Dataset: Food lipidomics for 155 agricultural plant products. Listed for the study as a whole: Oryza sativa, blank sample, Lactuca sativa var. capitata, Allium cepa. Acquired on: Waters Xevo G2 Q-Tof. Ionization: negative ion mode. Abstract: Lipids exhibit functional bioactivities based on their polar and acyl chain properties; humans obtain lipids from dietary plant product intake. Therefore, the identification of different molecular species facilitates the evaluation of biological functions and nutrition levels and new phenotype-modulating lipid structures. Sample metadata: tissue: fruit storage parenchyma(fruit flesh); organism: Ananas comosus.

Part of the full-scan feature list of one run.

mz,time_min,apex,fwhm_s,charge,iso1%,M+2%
158.973,2.25,7.1e2,2,-,-,-
611.381,2.29,9.2e2,4,-,-,-
191.019,2.31,1.4e3,1,-,-,-
195.809,2.33,9.2e2,3,-,-,-
219.845,2.34,9.2e2,12,-,-,-
109.041,2.34,7.0e2,10,-,-,-
180.840,2.41,1.1e3,11,-,-,-
100.933,2.48,1.3e3,8,-,-,-
221.842,2.49,9.6e2,3,-,-,-
197.807,2.52,8.5e2,5,-,-,-
158.975,2.54,8.9e2,7,-,-,-
219.845,2.54,8.1e2,3,-,-,-
197.808,2.55,9.7e2,3,-,-,-
320.714,2.55,8.2e2,2,-,-,-
115.003,2.60,1.2e3,3,-,-,-
158.979,2.61,9.6e2,2,-,-,-
219.844,2.63,9.4e2,8,-,-,-
158.974,2.64,1.0e3,2,-,-,-
180.840,2.65,1.3e3,15,-,-,-
322.714,2.67,7.7e2,7,-,-,-
197.809,2.74,7.4e2,5,-,-,-
221.843,2.75,7.8e2,2,-,-,-
221.899,2.76,7.6e2,2,-,-,-
219.842,2.78,7.0e2,2,-,-,-
769.474,2.79,1.7e3,3,1,40,-
158.975,2.79,1.5e3,2,-,-,-
723.463,2.79,9.5e2,1,-,-,-
197.807,2.85,9.8e2,5,-,-,-
191.021,2.86,9.2e2,3,-,-,-
255.234,2.89,4.1e3,3,1,23,-
356.161,2.89,7.9e2,4,-,-,-
219.847,2.90,8.5e2,6,-,-,-
133.014,2.92,2.0e3,29,1,9,-
783.489,2.93,4.6e3,3,-,-,-
800.481,2.93,1.6e3,4,-,-,-
737.486,2.93,1.4e3,4,-,-,-
322.716,2.93,8.7e2,7,-,-,-
773.460,2.94,1.5e3,3,-,-,-
738.492,2.95,8.6e2,3,-,-,-
158.973,2.96,9.8e2,2,-,-,-
